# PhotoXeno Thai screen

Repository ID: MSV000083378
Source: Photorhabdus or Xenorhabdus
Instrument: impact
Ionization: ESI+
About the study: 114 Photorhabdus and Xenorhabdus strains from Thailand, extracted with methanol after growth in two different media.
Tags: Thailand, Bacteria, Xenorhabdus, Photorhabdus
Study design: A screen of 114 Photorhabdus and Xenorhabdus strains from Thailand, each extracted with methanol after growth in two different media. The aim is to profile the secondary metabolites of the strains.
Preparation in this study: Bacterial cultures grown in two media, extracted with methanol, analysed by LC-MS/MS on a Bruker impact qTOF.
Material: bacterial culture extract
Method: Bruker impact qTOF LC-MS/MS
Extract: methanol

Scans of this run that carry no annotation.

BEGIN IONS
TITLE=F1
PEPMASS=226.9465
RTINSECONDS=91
95.087 15
108.991 12
121.075 21
123.115 20
138.057 21
155.057 14
158.964 100
159.968 14
164.057 14
165.073 11
END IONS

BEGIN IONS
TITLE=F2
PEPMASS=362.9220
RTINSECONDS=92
112.012 10
156.003 69
157.006 7
158.964 100
175.035 6
177.985 22
188.069 4
191.104 5
226.952 25
245.098 5
END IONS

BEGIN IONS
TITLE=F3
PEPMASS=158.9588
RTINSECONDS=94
106.062 22
109.074 64
117.057 63
127.052 26
128.062 100
129.071 82
130.063 30
131.070 18
132.061 18
146.094 32
END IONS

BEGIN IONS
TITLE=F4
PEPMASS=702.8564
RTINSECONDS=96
175.034 100
176.037 8
327.077 12
362.158 4
479.123 18
480.122 6
END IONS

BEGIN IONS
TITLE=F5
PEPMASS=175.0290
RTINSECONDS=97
110.059 100
121.075 5
149.107 21
150.091 7
151.123 7
END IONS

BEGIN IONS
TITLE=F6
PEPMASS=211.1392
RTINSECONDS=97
95.059 4
121.076 10
122.083 8
123.090 8
135.091 7
136.099 43
151.122 100
152.126 9
193.133 13
END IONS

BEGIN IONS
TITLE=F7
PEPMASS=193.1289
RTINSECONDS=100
105.033 56
122.059 16
130.065 18
136.111 27
148.111 16
150.091 60
162.114 14
164.108 100
176.107 26
190.134 27
END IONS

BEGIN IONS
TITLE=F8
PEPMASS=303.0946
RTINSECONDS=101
96.044 33
114.055 44
128.070 46
170.061 27
172.076 89
172.112 36
200.106 100
226.086 35
252.066 32
255.178 26
END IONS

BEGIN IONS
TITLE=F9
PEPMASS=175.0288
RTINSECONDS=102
110.059 100
121.075 10
133.076 5
135.091 5
149.107 35
150.092 7
151.122 7
161.108 5
END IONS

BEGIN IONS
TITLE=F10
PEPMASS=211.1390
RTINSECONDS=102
121.075 10
122.083 8
123.091 9
135.091 9
136.099 47
151.122 100
152.126 10
165.138 4
193.133 14
END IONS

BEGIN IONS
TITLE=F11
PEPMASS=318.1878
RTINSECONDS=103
112.086 100
113.089 6
114.101 7
115.086 10
129.068 8
146.096 11
164.105 6
174.089 7
175.034 22
275.150 10
END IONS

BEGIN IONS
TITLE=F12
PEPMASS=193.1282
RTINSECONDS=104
106.064 14
120.080 12
122.059 12
136.111 18
148.076 11
150.091 46
164.107 100
165.110 13
176.107 21
190.134 14
END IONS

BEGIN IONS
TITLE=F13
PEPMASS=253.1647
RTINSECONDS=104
102.127 29
112.075 55
148.076 33
175.034 55
181.076 78
193.135 28
209.119 29
210.127 100
222.127 24
237.065 44
END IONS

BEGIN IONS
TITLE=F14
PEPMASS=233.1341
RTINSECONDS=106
98.058 48
121.028 100
126.091 49
127.098 53
138.091 76
148.039 91
162.065 78
164.082 67
215.129 52
218.114 72
END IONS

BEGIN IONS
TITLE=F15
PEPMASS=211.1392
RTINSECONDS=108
95.059 5
121.076 10
122.083 6
123.090 7
135.091 7
136.099 44
151.122 100
152.126 9
193.134 13
END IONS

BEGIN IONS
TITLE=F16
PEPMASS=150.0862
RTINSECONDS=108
102.038 22
105.044 38
106.064 28
107.048 100
115.052 30
118.065 45
122.059 35
123.090 29
128.060 47
129.069 26
END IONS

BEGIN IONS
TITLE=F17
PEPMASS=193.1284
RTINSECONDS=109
106.064 14
108.080 22
120.080 14
130.064 15
136.111 16
148.111 14
150.091 62
162.115 15
164.107 100
176.107 21
END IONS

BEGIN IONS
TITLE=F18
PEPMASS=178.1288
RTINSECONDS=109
106.064 6
110.059 8
121.075 27
123.090 5
132.080 6
133.075 9
135.090 8
149.107 100
150.105 21
161.107 9
END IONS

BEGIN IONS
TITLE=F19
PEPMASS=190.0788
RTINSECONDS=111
106.064 11
120.080 16
122.060 17
130.065 16
132.080 12
136.112 18
148.111 11
150.090 50
164.107 100
176.108 15
END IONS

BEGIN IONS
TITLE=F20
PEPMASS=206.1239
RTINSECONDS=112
95.059 4
121.075 13
122.083 8
123.091 7
135.091 8
136.099 44
151.122 100
176.118 4
177.102 5
193.133 15
END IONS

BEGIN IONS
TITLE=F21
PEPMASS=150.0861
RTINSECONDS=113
95.048 27
102.039 24
103.053 16
105.043 37
107.048 100
109.050 20
122.059 22
128.061 40
129.067 15
130.066 16
END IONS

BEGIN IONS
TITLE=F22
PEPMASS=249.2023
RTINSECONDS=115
98.059 28
105.069 59
115.055 21
120.080 22
128.068 19
129.069 33
140.106 54
151.122 33
166.132 28
210.127 100
END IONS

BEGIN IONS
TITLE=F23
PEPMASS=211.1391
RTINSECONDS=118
121.075 10
122.083 6
123.091 7
135.091 8
136.099 46
151.122 100
152.126 11
193.133 15
END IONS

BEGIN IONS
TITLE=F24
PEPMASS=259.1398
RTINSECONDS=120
115.055 7
129.070 9
132.044 9
156.100 9
171.055 15
181.075 7
187.123 30
188.130 48
241.097 100
242.101 9
END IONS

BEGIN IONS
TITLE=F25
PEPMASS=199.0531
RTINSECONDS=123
98.059 54
103.053 49
108.080 45
109.074 55
115.053 43
129.069 65
149.107 100
152.071 53
154.072 83
180.103 45
END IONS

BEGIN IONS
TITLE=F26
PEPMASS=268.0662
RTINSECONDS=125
97.968 83
134.096 47
149.107 66
150.091 52
152.107 92
164.107 100
180.102 40
197.129 68
212.128 50
225.029 72
END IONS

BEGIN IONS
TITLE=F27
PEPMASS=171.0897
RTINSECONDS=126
104.048 19
109.075 33
110.059 18
110.083 21
121.074 23
122.059 48
123.091 100
124.074 34
132.043 38
159.092 20
END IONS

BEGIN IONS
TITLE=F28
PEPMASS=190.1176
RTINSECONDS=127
99.067 14
108.080 14
122.060 15
136.111 23
148.111 17
149.107 19
150.091 54
164.107 100
165.109 14
176.107 21
END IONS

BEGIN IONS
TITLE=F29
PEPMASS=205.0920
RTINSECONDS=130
99.067 95
151.123 20
159.044 38
160.111 23
176.118 89
177.103 100
179.118 21
187.123 95
190.123 96
203.086 20
END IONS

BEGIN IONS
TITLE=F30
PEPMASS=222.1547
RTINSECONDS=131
121.075 18
134.096 14
148.099 12
149.106 14
151.122 20
161.107 17
177.102 100
191.155 16
193.133 11
205.097 92
END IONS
